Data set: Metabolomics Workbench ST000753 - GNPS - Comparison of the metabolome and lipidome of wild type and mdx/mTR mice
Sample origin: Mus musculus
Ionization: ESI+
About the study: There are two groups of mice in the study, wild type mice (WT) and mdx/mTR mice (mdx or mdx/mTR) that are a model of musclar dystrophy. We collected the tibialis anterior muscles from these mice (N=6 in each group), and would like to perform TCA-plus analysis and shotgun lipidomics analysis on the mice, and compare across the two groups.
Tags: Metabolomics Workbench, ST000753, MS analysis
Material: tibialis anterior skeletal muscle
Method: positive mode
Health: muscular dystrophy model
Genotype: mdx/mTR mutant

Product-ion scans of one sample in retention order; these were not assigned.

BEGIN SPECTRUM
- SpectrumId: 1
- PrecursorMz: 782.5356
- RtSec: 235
m/z        Intensity
=====================
764.5226   999
641.4972   60
184.0729   460
END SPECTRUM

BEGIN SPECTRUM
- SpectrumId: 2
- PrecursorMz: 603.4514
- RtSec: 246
m/z        Intensity
=====================
603.4503   999
545.3975   110
544.3274   13
543.3235   11
527.3924   38
415.3373   165
415.2986   7
338.3010   15
261.1240   7
59.0624    68
END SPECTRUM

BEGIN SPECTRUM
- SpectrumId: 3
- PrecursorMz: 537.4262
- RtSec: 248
m/z        Intensity
=====================
537.4246   999
535.6882   10
502.4292   10
479.3713   20
400.0434   15
59.0618    162
END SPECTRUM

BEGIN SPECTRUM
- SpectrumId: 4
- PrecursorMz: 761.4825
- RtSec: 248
m/z        Intensity
=====================
761.4828   999
744.4841   27
744.4525   39
688.3903   29
219.1734   547
184.0732   39
179.1068   26
END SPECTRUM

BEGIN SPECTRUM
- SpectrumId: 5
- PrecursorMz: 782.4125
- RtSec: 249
m/z        Intensity
=====================
782.4155   999
780.0649   18
765.3970   12
764.5568   30
764.5173   184
723.4850   12
641.5018   35
623.4789   27
392.3067   14
184.0718   189
END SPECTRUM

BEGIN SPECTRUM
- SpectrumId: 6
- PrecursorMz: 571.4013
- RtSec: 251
m/z        Intensity
=====================
571.3994   999
553.4047   121
441.3534   254
413.2668   62
383.3375   9
383.3283   10
370.3100   8
364.3215   56
149.0732   17
88.1123    10
END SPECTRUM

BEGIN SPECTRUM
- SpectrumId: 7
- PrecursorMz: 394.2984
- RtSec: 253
m/z        Intensity
=====================
394.2980   999
377.3296   21
282.1658   22
281.1669   30
169.0389   28
152.0302   55
151.0266   127
150.0259   122
149.0222   87
116.1430   23
END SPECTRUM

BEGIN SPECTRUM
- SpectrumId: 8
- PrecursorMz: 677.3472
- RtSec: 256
m/z        Intensity
=====================
677.3490   999
617.1808   181
616.1774   9
579.5692   6
579.5362   24
558.1707   11
399.2936   12
59.0623    72
END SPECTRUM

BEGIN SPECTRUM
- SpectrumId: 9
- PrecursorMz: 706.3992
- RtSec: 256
m/z        Intensity
=====================
706.4006   999
689.4143   15
688.4844   24
646.1722   17
565.4314   29
428.2965   16
428.2746   15
343.2285   15
184.0741   71
88.1133    134
END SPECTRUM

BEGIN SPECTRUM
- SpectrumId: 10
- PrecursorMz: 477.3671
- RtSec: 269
m/z        Intensity
=====================
477.3663   999
436.3106   53
417.1585   634
361.0948   126
335.1777   231
305.0331   62
279.1158   151
271.2079   67
223.0527   57
59.0626    253
END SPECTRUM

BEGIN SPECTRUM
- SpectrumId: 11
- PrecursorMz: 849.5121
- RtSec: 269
m/z        Intensity
=====================
849.5156   999
831.5767   200
521.2679   23
385.2734   441
219.1782   17
184.0724   30
END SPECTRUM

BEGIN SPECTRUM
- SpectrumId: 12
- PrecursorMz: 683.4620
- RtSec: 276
m/z        Intensity
=====================
683.4663   999
623.3199   619
622.3138   82
567.2551   55
566.2502   29
511.1923   50
510.1875   35
59.0623    45
END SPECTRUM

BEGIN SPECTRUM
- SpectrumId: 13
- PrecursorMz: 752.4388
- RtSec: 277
m/z        Intensity
=====================
752.4415   999
184.0717   21
132.1378   453
132.1156   30
END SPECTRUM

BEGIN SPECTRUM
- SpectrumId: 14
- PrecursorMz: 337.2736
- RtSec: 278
m/z        Intensity
=====================
337.2743   999
121.1031   35
109.0981   23
95.0871    32
81.0706    26
67.0550    18
59.0622    543
END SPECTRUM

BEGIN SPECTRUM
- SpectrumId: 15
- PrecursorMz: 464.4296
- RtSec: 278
m/z        Intensity
=====================
464.4254   533
447.4132   999
447.3733   90
447.3181   179
429.2584   352
429.2430   88
423.3200   58
195.1231   38
133.0883   73
74.0983    377
END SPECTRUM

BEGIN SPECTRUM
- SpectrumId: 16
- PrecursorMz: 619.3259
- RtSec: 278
m/z        Intensity
=====================
617.5945   551
507.1645   999
137.1325   260
END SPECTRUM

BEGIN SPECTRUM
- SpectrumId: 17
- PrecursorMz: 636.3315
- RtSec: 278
m/z        Intensity
=====================
621.3085   999
619.2891   529
601.4646   43
219.1778   311
175.1057   94
END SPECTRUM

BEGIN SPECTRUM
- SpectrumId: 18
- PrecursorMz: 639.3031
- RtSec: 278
m/z        Intensity
=====================
622.3130   999
621.3102   67
566.2509   294
565.2478   75
510.1882   229
509.1848   145
454.1263   80
453.1220   57
336.1811   70
335.1772   57
END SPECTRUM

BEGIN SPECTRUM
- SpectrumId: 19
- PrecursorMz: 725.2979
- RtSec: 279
m/z        Intensity
=====================
725.2899   545
684.2352   148
643.2896   999
624.3193   57
622.3116   35
END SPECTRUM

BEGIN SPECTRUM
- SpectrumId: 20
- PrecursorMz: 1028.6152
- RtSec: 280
m/z        Intensity
=====================
1028.6166  183
638.3365   396
621.3094   999
565.2473   74
509.1861   37
END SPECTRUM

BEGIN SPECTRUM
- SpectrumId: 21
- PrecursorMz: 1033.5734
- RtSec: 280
m/z        Intensity
=====================
1033.5706  999
643.2918   729
413.2655   390
END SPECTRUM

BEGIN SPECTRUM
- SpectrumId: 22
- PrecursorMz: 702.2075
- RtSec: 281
m/z        Intensity
=====================
702.2111   999
644.2969   483
643.2942   384
445.1180   297
429.0926   368
371.1012   471
355.0703   470
341.0203   201
281.0531   143
223.0650   120
END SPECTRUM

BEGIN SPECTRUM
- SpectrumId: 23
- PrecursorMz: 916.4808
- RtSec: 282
m/z        Intensity
=====================
647.4998   65
638.3369   360
621.3110   999
565.2492   80
509.1906   44
END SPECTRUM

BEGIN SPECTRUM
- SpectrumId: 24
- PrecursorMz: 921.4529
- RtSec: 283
m/z        Intensity
=====================
921.4435   699
643.2929   999
301.1390   157
END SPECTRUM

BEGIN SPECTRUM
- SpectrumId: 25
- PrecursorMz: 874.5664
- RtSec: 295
m/z        Intensity
=====================
874.5719   999
857.5150   26
857.4861   22
856.5467   29
689.6484   22
689.5381   11
689.5007   22
597.4894   110
375.3015   12
184.0759   15
END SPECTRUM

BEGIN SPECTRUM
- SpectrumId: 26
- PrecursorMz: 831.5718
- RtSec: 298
m/z        Intensity
=====================
773.5153   46
772.5323   31
772.4960   38
690.5034   38
648.4964   162
646.4926   132
441.2979   999
413.2644   967
301.1347   37
184.0738   138
END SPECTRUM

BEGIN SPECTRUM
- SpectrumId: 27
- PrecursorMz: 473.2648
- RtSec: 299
m/z        Intensity
=====================
473.2675   999
455.3664   54
417.1584   82
413.3007   17
413.2663   155
413.2447   26
399.1896   8
301.1378   15
83.0627    8
59.0625    136
END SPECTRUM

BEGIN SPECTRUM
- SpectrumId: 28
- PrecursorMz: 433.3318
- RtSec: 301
m/z        Intensity
=====================
433.3369   999
416.2213   49
289.1779   50
275.1677   72
149.0228   276
141.1651   62
127.1489   42
85.1022    111
71.0875    91
57.0719    41
END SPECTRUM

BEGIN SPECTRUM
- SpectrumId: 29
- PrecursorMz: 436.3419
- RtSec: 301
m/z        Intensity
=====================
436.3464   999
419.3404   119
419.3162   267
391.2901   148
377.1244   57
279.1601   96
275.1587   60
261.0464   58
167.0377   53
149.0224   403
END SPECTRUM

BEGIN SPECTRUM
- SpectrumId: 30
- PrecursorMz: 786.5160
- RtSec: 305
m/z        Intensity
=====================
769.4954   56
768.5730   32
768.5530   35
728.5210   490
727.4302   47
645.4819   999
644.4816   152
643.4736   89
597.4910   498
184.0719   177
END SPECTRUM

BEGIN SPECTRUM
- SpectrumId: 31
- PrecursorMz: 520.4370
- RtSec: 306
m/z        Intensity
=====================
520.4302   999
503.3383   50
503.3018   138
502.3666   50
443.2584   24
174.1299   30
133.0882   45
130.1621   67
89.0583    45
88.1119    459
END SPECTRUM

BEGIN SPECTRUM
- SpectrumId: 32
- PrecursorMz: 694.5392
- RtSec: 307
m/z        Intensity
=====================
694.5328   509
579.5353   999
415.2709   32
END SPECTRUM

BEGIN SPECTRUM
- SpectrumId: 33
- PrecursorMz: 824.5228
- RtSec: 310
m/z        Intensity
=====================
824.5255   999
806.5481   7
765.4485   140
641.4535   135
619.4755   10
184.0727   13
END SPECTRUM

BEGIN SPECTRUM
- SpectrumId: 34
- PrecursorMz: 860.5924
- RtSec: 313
m/z        Intensity
=====================
860.5814   999
802.5370   966
675.5349   83
600.5024   178
599.5003   30
184.0715   90
END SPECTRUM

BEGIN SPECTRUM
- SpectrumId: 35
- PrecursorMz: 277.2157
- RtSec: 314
m/z        Intensity
=====================
277.2166   426
235.1706   999
179.1053   161
END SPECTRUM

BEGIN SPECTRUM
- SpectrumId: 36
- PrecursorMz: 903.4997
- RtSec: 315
m/z        Intensity
=====================
903.4916   55
886.5513   250
626.5247   999
625.5160   187
END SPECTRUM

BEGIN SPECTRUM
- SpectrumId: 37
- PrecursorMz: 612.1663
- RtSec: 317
m/z        Intensity
=====================
612.1669   999
595.3529   46
595.1349   165
355.0716   794
299.0659   82
299.0538   47
297.0822   530
281.0489   807
223.0641   283
207.0338   82
END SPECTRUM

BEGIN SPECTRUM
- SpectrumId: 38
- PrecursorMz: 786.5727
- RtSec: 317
m/z        Intensity
=====================
728.5233   999
645.4871   381
601.5175   62
184.0718   134
END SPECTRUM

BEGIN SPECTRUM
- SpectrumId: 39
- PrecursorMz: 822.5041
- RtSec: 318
m/z        Intensity
=====================
804.5515   999
623.5010   213
496.3399   100
184.0725   407
END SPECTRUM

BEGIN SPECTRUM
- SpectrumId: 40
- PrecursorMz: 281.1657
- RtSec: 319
m/z        Intensity
=====================
281.1673   211
207.0899   124
206.0895   73
205.0898   53
151.0282   999
150.0259   791
149.0227   449
123.0320   42
122.0326   37
END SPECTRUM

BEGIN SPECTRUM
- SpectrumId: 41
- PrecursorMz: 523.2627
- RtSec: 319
m/z        Intensity
=====================
523.2564   999
506.4143   22
505.4238   45
253.1249   39
215.0794   92
159.0785   250
159.0194   67
141.0678   30
131.0845   30
107.0496   41
END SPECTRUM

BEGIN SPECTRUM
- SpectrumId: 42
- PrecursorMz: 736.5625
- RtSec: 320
m/z        Intensity
=====================
736.5560   445
678.5083   999
595.4734   77
184.0718   180
END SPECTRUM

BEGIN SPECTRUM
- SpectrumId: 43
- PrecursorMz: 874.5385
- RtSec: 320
m/z        Intensity
=====================
874.5389   999
871.7438   7
816.5601   18
815.4686   109
691.5309   8
691.4694   114
689.6566   6
669.4945   7
649.5189   15
END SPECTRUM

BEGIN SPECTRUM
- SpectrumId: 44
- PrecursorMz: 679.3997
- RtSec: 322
m/z        Intensity
=====================
621.3535   67
185.0747   162
184.0728   999
59.0624    77
END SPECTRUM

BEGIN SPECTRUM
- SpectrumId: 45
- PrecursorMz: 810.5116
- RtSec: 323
m/z        Intensity
=====================
810.5084   850
669.4872   999
625.5173   181
385.2732   80
END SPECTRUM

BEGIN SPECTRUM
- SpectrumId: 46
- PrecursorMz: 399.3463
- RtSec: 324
m/z        Intensity
=====================
399.3413   823
382.3799   154
381.2973   123
367.3265   999
317.1226   112
299.1557   191
143.0697   273
129.0580   134
111.0419   108
59.0615    157
END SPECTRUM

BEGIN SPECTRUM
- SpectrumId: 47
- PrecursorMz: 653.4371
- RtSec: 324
m/z        Intensity
=====================
653.4387   999
635.4344   13
533.3896   15
533.3535   9
524.4776   11
301.1580   5
119.0853   144
59.0636    7
END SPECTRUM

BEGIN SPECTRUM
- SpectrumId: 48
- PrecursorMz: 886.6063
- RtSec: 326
m/z        Intensity
=====================
828.5546   999
701.5487   454
184.0730   81
END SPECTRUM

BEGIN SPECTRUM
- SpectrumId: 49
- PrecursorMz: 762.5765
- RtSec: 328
m/z        Intensity
=====================
704.5246   999
621.4874   189
184.0722   234
END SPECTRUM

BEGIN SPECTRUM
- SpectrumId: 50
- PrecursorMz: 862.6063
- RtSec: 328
m/z        Intensity
=====================
862.5999   373
804.5570   999
184.0726   103
END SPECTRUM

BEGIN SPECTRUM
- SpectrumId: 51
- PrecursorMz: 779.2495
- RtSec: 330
m/z        Intensity
=====================
777.0571   102
185.0758   329
184.0728   999
124.9999   57
END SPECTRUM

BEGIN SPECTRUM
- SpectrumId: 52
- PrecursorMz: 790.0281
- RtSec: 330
m/z        Intensity
=====================
790.0317   255
779.5396   999
778.5411   809
773.5292   102
741.4469   134
648.4870   95
618.4628   99
617.4525   124
601.5215   524
184.0725   349
END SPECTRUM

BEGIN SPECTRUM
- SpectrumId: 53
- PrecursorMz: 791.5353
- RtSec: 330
m/z        Intensity
=====================
791.5436   999
774.5370   71
704.5210   27
602.5218   561
601.5149   66
185.0753   18
184.0730   120
END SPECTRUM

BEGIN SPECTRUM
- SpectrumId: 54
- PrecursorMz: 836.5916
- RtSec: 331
m/z        Intensity
=====================
778.5398   999
695.5042   75
651.5349   248
184.0727   105
END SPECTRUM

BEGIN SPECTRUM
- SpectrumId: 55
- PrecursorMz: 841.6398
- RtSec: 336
m/z        Intensity
=====================
824.5510   189
783.5646   68
754.5383   447
652.5373   999
651.5337   83
624.5043   31
386.2760   32
342.3091   52
341.3044   52
184.0732   65
END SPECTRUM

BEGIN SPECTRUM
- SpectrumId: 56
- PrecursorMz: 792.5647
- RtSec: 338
m/z        Intensity
=====================
792.5549   999
775.5449   130
757.5392   33
603.5261   43
385.2741   22
339.2900   478
184.0733   153
END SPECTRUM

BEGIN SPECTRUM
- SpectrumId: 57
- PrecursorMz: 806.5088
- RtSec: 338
m/z        Intensity
=====================
803.9841   140
665.5148   35
186.0775   255
185.0760   523
184.0728   999
124.9997   54
END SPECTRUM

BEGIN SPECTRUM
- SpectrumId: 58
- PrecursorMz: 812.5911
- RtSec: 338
m/z        Intensity
=====================
804.5502   30
754.5399   518
671.5035   999
627.5294   131
184.0727   83
END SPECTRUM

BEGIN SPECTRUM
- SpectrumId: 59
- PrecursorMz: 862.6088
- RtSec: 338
m/z        Intensity
=====================
862.6076   188
804.5530   999
184.0733   102
END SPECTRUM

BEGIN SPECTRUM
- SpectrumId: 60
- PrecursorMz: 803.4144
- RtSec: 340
m/z        Intensity
=====================
786.5330   347
780.5593   47
744.4673   124
730.4712   38
620.4775   113
221.1809   202
220.1783   779
219.1748   999
184.0736   41
END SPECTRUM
